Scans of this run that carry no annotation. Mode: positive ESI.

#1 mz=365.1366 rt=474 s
1. 131.936 (Intensität 8)
2. 155.043 (Intensität 8)
3. 171.124 (Intensität 9)
4. 182.064 (Intensität 9)
5. 190.032 (Intensität 28)
6. 200.074 (Intensität 94)
7. 212.074 (Intensität 173)
8. 243.100 (Intensität 20)
9. 246.062 (Intensität 20)
10. 311.857 (Intensität 9)
11. 319.349 (Intensität 8)
12. 365.137 (Intensität 999)

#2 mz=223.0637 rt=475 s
1. 96.880 (Intensität 79)
2. 112.967 (Intensität 91)
3. 140.962 (Intensität 129)
4. 149.023 (Intensität 174)
5. 158.973 (Intensität 139)
6. 160.211 (Intensität 82)
7. 209.011 (Intensität 161)
8. 219.048 (Intensität 79)
9. 223.064 (Intensität 999)

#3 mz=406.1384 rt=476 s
1. 129.018 (Intensität 130)
2. 149.045 (Intensität 294)
3. 167.056 (Intensität 300)
4. 185.081 (Intensität 111)
5. 223.064 (Intensität 999)
6. 225.043 (Intensität 617)
7. 227.022 (Intensität 149)
8. 258.999 (Intensität 70)
9. 259.154 (Intensität 41)
10. 281.050 (Intensität 128)
11. 297.083 (Intensität 166)
12. 299.062 (Intensität 560)
13. 304.987 (Intensität 71)
14. 355.070 (Intensität 61)
15. 365.135 (Intensität 155)

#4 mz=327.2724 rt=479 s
1. 77.006 (Intensität 355)
2. 83.086 (Intensität 30)
3. 95.016 (Intensität 999)
4. 97.102 (Intensität 36)
5. 118.032 (Intensität 71)
6. 309.262 (Intensität 45)
7. 311.874 (Intensität 35)
8. 327.274 (Intensität 497)

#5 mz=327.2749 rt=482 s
1. 77.006 (Intensität 331)
2. 77.970 (Intensität 31)
3. 83.086 (Intensität 36)
4. 95.016 (Intensität 999)
5. 95.086 (Intensität 42)
6. 97.102 (Intensität 71)
7. 118.032 (Intensität 91)
8. 309.261 (Intensität 58)
9. 311.858 (Intensität 36)
10. 311.894 (Intensität 47)
11. 327.274 (Intensität 285)

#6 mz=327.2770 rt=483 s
1. 77.006 (Intensität 427)
2. 83.086 (Intensität 36)
3. 95.016 (Intensität 999)
4. 95.086 (Intensität 47)
5. 97.102 (Intensität 35)
6. 109.033 (Intensität 41)
7. 109.102 (Intensität 34)
8. 118.032 (Intensität 74)
9. 309.263 (Intensität 46)
10. 311.879 (Intensität 39)
11. 327.277 (Intensität 250)

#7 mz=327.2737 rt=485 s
1. 77.006 (Intensität 304)
2. 95.016 (Intensität 999)
3. 95.086 (Intensität 41)
4. 97.102 (Intensität 33)
5. 118.032 (Intensität 61)
6. 309.259 (Intensität 40)
7. 311.792 (Intensität 43)
8. 327.271 (Intensität 350)

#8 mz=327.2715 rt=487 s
1. 77.006 (Intensität 401)
2. 81.071 (Intensität 30)
3. 83.087 (Intensität 38)
4. 95.016 (Intensität 999)
5. 97.102 (Intensität 39)
6. 109.032 (Intensität 34)
7. 118.032 (Intensität 55)
8. 327.273 (Intensität 441)

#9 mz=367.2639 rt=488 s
1. 77.966 (Intensität 25)
2. 77.971 (Intensität 48)
3. 77.976 (Intensität 35)
4. 134.154 (Intensität 21)
5. 143.837 (Intensität 24)
6. 212.073 (Intensität 26)
7. 249.157 (Intensität 25)
8. 283.881 (Intensität 21)
9. 311.836 (Intensität 34)
10. 311.880 (Intensität 72)
11. 311.916 (Intensität 53)
12. 326.342 (Intensität 243)
13. 367.265 (Intensität 999)

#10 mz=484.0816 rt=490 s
1. 96.081 (Intensität 38)
2. 126.037 (Intensität 37)
3. 160.025 (Intensität 31)
4. 173.071 (Intensität 32)
5. 190.032 (Intensität 999)
6. 191.040 (Intensität 30)
7. 222.004 (Intensität 68)
8. 224.020 (Intensität 91)
9. 233.074 (Intensität 76)
10. 248.008 (Intensität 36)
11. 279.062 (Intensität 345)
12. 280.046 (Intensität 45)
13. 295.057 (Intensität 36)
14. 297.054 (Intensität 72)
15. 306.049 (Intensität 39)
16. 307.057 (Intensität 31)
17. 367.057 (Intensität 182)
18. 379.057 (Intensität 110)
19. 394.068 (Intensität 54)
20. 484.082 (Intensität 665)

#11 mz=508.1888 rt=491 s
1. 91.058 (Intensität 108)
2. 149.045 (Intensität 187)
3. 167.055 (Intensität 228)
4. 223.064 (Intensität 912)
5. 225.043 (Intensität 373)
6. 227.022 (Intensität 60)
7. 268.980 (Intensität 36)
8. 281.052 (Intensität 231)
9. 285.009 (Intensität 163)
10. 297.083 (Intensität 358)
11. 299.062 (Intensität 999)
12. 355.070 (Intensität 291)
13. 359.028 (Intensität 108)
14. 371.102 (Intensität 171)
15. 373.080 (Intensität 32)
16. 429.088 (Intensität 43)

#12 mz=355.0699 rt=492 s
1. 89.984 (Intensität 47)
2. 91.058 (Intensität 478)
3. 93.037 (Intensität 55)
4. 114.074 (Intensität 70)
5. 129.143 (Intensität 43)
6. 194.935 (Intensität 52)
7. 268.979 (Intensität 165)
8. 277.814 (Intensität 56)
9. 285.010 (Intensität 932)
10. 303.021 (Intensität 69)
11. 355.071 (Intensität 999)

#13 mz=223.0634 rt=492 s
1. 77.976 (Intensität 236)
2. 79.127 (Intensität 135)
3. 103.692 (Intensität 145)
4. 115.393 (Intensität 171)
5. 134.804 (Intensität 156)
6. 223.064 (Intensität 999)

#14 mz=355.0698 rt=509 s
1. 91.058 (Intensität 637)
2. 114.073 (Intensität 77)
3. 201.969 (Intensität 43)
4. 268.979 (Intensität 118)
5. 285.010 (Intensität 911)
6. 307.380 (Intensität 51)
7. 328.989 (Intensität 50)
8. 346.070 (Intensität 49)
9. 355.070 (Intensität 999)

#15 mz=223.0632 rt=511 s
1. 77.978 (Intensität 304)
2. 100.162 (Intensität 187)
3. 223.064 (Intensität 999)

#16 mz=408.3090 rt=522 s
1. 77.970 (Intensität 40)
2. 77.976 (Intensität 57)
3. 77.982 (Intensität 62)
4. 77.987 (Intensität 72)
5. 77.991 (Intensität 41)
6. 81.019 (Intensität 756)
7. 89.061 (Intensität 127)
8. 94.027 (Intensität 273)
9. 108.043 (Intensität 122)
10. 122.058 (Intensität 71)
11. 133.086 (Intensität 45)
12. 136.074 (Intensität 74)
13. 150.090 (Intensität 130)
14. 164.105 (Intensität 174)
15. 178.120 (Intensität 197)
16. 192.136 (Intensität 88)
17. 195.123 (Intensität 44)
18. 206.118 (Intensität 42)
19. 206.152 (Intensität 118)
20. 220.168 (Intensität 62)
21. 221.175 (Intensität 272)
22. 236.163 (Intensität 117)
23. 248.164 (Intensität 76)
24. 250.178 (Intensität 999)
25. 250.202 (Intensität 59)
26. 266.172 (Intensität 226)
27. 311.877 (Intensität 65)
28. 311.923 (Intensität 140)
29. 311.960 (Intensität 93)
30. 311.988 (Intensität 55)
31. 322.286 (Intensität 41)
32. 362.307 (Intensität 55)
33. 372.083 (Intensität 41)
34. 397.721 (Intensität 48)
35. 406.292 (Intensität 51)

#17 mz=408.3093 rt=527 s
1. 77.973 (Intensität 53)
2. 77.980 (Intensität 59)
3. 77.985 (Intensität 92)
4. 77.989 (Intensität 48)
5. 81.019 (Intensität 775)
6. 94.027 (Intensität 337)
7. 108.043 (Intensität 63)
8. 129.160 (Intensität 37)
9. 136.074 (Intensität 71)
10. 149.024 (Intensität 96)
11. 150.089 (Intensität 158)
12. 164.105 (Intensität 189)
13. 178.120 (Intensität 196)
14. 192.136 (Intensität 139)
15. 206.152 (Intensität 174)
16. 220.168 (Intensität 55)
17. 221.175 (Intensität 308)
18. 236.163 (Intensität 99)
19. 248.161 (Intensität 56)
20. 250.178 (Intensität 999)
21. 250.203 (Intensität 76)
22. 266.173 (Intensität 143)
23. 311.912 (Intensität 167)
24. 311.952 (Intensität 138)
25. 362.301 (Intensität 60)

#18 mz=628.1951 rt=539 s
1. 91.058 (Intensität 449)
2. 149.045 (Intensität 100)
3. 167.056 (Intensität 99)
4. 223.064 (Intensität 485)
5. 225.043 (Intensität 270)
6. 227.023 (Intensität 65)
7. 268.979 (Intensität 108)
8. 281.052 (Intensität 104)
9. 283.031 (Intensität 42)
10. 285.010 (Intensität 636)
11. 297.083 (Intensität 61)
12. 299.062 (Intensität 467)
13. 303.020 (Intensität 41)
14. 341.019 (Intensität 40)
15. 355.070 (Intensität 999)
16. 359.029 (Intensität 220)
17. 371.101 (Intensität 304)
18. 373.081 (Intensität 64)
19. 429.090 (Intensität 105)
20. 445.121 (Intensität 32)

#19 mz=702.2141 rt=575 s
1. 90.977 (Intensität 46)
2. 91.058 (Intensität 402)
3. 114.074 (Intensität 35)
4. 149.045 (Intensität 141)
5. 158.964 (Intensität 103)
6. 167.055 (Intensität 130)
7. 223.064 (Intensität 395)
8. 225.043 (Intensität 230)
9. 226.952 (Intensität 166)
10. 227.023 (Intensität 56)
11. 239.095 (Intensität 33)
12. 268.979 (Intensität 85)
13. 281.051 (Intensität 123)
14. 283.031 (Intensität 38)
15. 285.010 (Intensität 503)
16. 297.082 (Intensität 70)
17. 299.062 (Intensität 491)
18. 324.986 (Intensität 57)
19. 341.018 (Intensität 78)
20. 342.998 (Intensität 36)
21. 355.070 (Intensität 999)
22. 359.029 (Intensität 579)
23. 362.926 (Intensität 42)
24. 371.102 (Intensität 373)
25. 373.081 (Intensität 60)
26. 429.089 (Intensität 318)
27. 445.121 (Intensität 107)
28. 447.101 (Intensität 36)

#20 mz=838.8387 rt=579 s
1. 90.977 (Intensität 285)
2. 158.964 (Intensität 454)
3. 226.952 (Intensität 999)
4. 294.941 (Intensität 31)
5. 362.927 (Intensität 224)
6. 430.915 (Intensität 196)

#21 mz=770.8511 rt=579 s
1. 90.977 (Intensität 402)
2. 158.964 (Intensität 502)
3. 226.952 (Intensität 999)
4. 294.939 (Intensität 36)
5. 362.927 (Intensität 239)
6. 430.913 (Intensität 117)

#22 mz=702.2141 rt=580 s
1. 90.977 (Intensität 112)
2. 91.058 (Intensität 482)
3. 149.045 (Intensität 154)
4. 158.964 (Intensität 136)
5. 167.056 (Intensität 202)
6. 223.064 (Intensität 458)
7. 225.043 (Intensität 263)
8. 226.952 (Intensität 276)
9. 227.023 (Intensität 49)
10. 266.999 (Intensität 31)
11. 268.979 (Intensität 93)
12. 281.051 (Intensität 117)
13. 283.031 (Intensität 39)
14. 285.010 (Intensität 594)
15. 297.083 (Intensität 94)
16. 299.062 (Intensität 606)
17. 303.020 (Intensität 43)
18. 324.987 (Intensität 41)
19. 341.018 (Intensität 83)
20. 342.998 (Intensität 45)
21. 355.070 (Intensität 999)
22. 359.029 (Intensität 568)
23. 362.927 (Intensität 57)
24. 371.102 (Intensität 339)
25. 373.081 (Intensität 66)
26. 429.089 (Intensität 356)
27. 445.121 (Intensität 83)

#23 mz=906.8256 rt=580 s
1. 90.977 (Intensität 301)
2. 158.964 (Intensität 408)
3. 226.952 (Intensität 999)
4. 362.926 (Intensität 149)
5. 430.914 (Intensität 159)

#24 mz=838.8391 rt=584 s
1. 90.977 (Intensität 354)
2. 158.964 (Intensität 395)
3. 226.952 (Intensität 999)
4. 294.938 (Intensität 34)
5. 311.798 (Intensität 71)
6. 311.829 (Intensität 33)
7. 362.926 (Intensität 186)
8. 430.914 (Intensität 163)

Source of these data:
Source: Escherichia coli
Instrument: Q Exactive
Method: with iron addition
Material: culture extract
Strain: Nissle
Treatment: domoic acid
Project: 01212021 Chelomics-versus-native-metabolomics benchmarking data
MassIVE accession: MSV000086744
